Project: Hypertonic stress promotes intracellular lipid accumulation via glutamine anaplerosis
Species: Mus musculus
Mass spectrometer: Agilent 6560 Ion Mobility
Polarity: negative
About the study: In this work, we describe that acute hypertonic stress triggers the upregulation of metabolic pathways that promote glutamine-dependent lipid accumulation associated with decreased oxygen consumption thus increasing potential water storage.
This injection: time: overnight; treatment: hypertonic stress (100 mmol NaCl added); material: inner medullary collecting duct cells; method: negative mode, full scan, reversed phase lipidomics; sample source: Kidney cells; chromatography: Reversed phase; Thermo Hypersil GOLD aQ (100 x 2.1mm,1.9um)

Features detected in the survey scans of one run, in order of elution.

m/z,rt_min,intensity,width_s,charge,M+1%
1634.290,15.19,1.6e4,9,1,75
954.638,15.19,1.2e4,18,-,-
822.638,15.19,1.2e4,16,-,-
993.649,15.19,8.1e3,8,-,-
848.780,15.21,9.9e3,41,-,-
875.801,15.21,9.4e3,28,-,-
896.674,15.21,8.6e3,13,-,-
928.627,15.22,2.1e4,16,1,60
728.641,15.24,1.4e4,4,-,-
963.855,15.24,8.5e3,16,-,-
771.637,15.26,2.0e4,14,1,52
1647.319,15.26,1.6e4,11,1,90
812.616,15.26,1.2e4,10,-,-
875.680,15.26,1.1e4,8,-,-
1579.265,15.26,7.9e3,6,1,91
1618.312,15.27,2.1e4,9,1,112
773.738,15.27,1.6e4,27,1,62
786.603,15.27,1.2e4,4,-,-
607.566,15.27,7.7e3,14,-,-
535.545,15.29,1.4e4,24,-,-
1595.278,15.29,1.3e4,9,1,101
919.820,15.29,1.0e4,73,-,-
609.558,15.29,8.5e3,9,-,-
607.600,15.29,7.7e3,11,-,-
1543.246,15.31,2.1e4,8,1,102
850.601,15.32,1.5e4,9,1,58
185.082,15.32,7.8e3,14,-,-
861.786,15.34,1.8e4,85,1,56
817.768,15.34,1.1e4,27,-,-
709.610,15.35,1.7e4,9,1,57
863.797,15.35,1.4e4,37,-,-
682.591,15.35,1.3e4,7,-,-
1404.207,15.35,1.1e4,4,1,100
173.045,15.35,9.1e3,24,-,-
656.575,15.37,1.5e4,5,-,-
230.994,15.37,1.1e4,7,-,-
1479.278,15.37,1.0e4,4,1,106
129.019,15.37,7.9e3,5,-,-
683.594,15.39,2.1e4,8,1,51
734.709,15.39,1.2e4,23,-,-
810.635,15.40,1.8e4,15,1,58
718.635,15.40,1.5e4,8,1,67
1546.260,15.40,1.1e4,6,-,-
535.026,15.40,8.5e3,12,-,-
243.160,15.40,8.5e3,28,-,-
975.859,15.40,7.4e3,20,-,-
869.669,15.42,1.7e4,7,-,-
1572.275,15.42,1.6e4,13,1,54
852.617,15.42,1.5e4,11,-,-
239.059,15.42,1.3e4,4,-,-
849.779,15.42,1.1e4,90,-,-
337.000,15.44,1.1e4,14,-,-
593.584,15.44,8.3e3,29,-,-
935.827,15.44,8.0e3,19,-,-
1189.765,15.45,1.2e4,28,1,70
245.003,15.45,1.0e4,11,-,-
229.144,15.47,8.6e3,23,-,-
1009.065,15.47,8.6e3,6,-,-
271.191,15.47,8.3e3,39,-,-
715.696,15.49,1.5e4,8,-,-
264.991,15.50,1.3e4,25,-,-
993.064,15.50,7.9e3,9,-,-
703.693,15.52,1.2e4,23,-,-
607.601,15.52,1.1e4,13,-,-
220.985,15.52,8.6e3,9,-,-
882.702,15.55,1.2e4,5,-,-
266.988,15.55,1.1e4,20,-,-
691.660,15.55,9.8e3,19,-,-
894.625,15.55,9.5e3,4,-,-
549.560,15.57,1.5e4,24,-,-
1013.067,15.57,8.7e3,10,-,-
868.609,15.59,1.9e4,14,1,61
274.999,15.59,1.2e4,13,-,-
873.677,15.59,1.1e4,5,-,-
279.003,15.59,1.0e4,18,-,-
621.583,15.59,8.7e3,7,-,-
1031.066,15.59,7.9e3,7,-,-
295.000,15.60,1.2e4,48,-,-
796.622,15.60,1.0e4,5,-,-
267.005,15.60,9.2e3,15,-,-
947.852,15.60,8.7e3,37,-,-
770.606,15.62,2.1e4,9,1,62
1002.752,15.62,9.9e3,4,-,-
831.779,15.64,1.4e4,19,-,-
304.997,15.64,1.3e4,10,-,-
361.008,15.64,1.2e4,32,-,-
347.005,15.64,1.2e4,24,-,-
305.021,15.64,1.1e4,10,-,-
311.004,15.64,1.1e4,33,-,-
251.004,15.64,9.8e3,15,-,-
706.636,15.65,1.6e4,8,-,-
707.648,15.65,1.1e4,6,-,-
1011.760,15.65,1.1e4,4,-,-
326.999,15.65,1.0e4,9,-,-
1047.061,15.65,8.7e3,31,-,-
1065.069,15.65,8.0e3,9,-,-
1061.069,15.65,7.9e3,11,-,-
1053.069,15.65,7.7e3,8,-,-
242.991,15.67,1.4e4,33,-,-
810.528,15.67,8.8e3,30,-,-
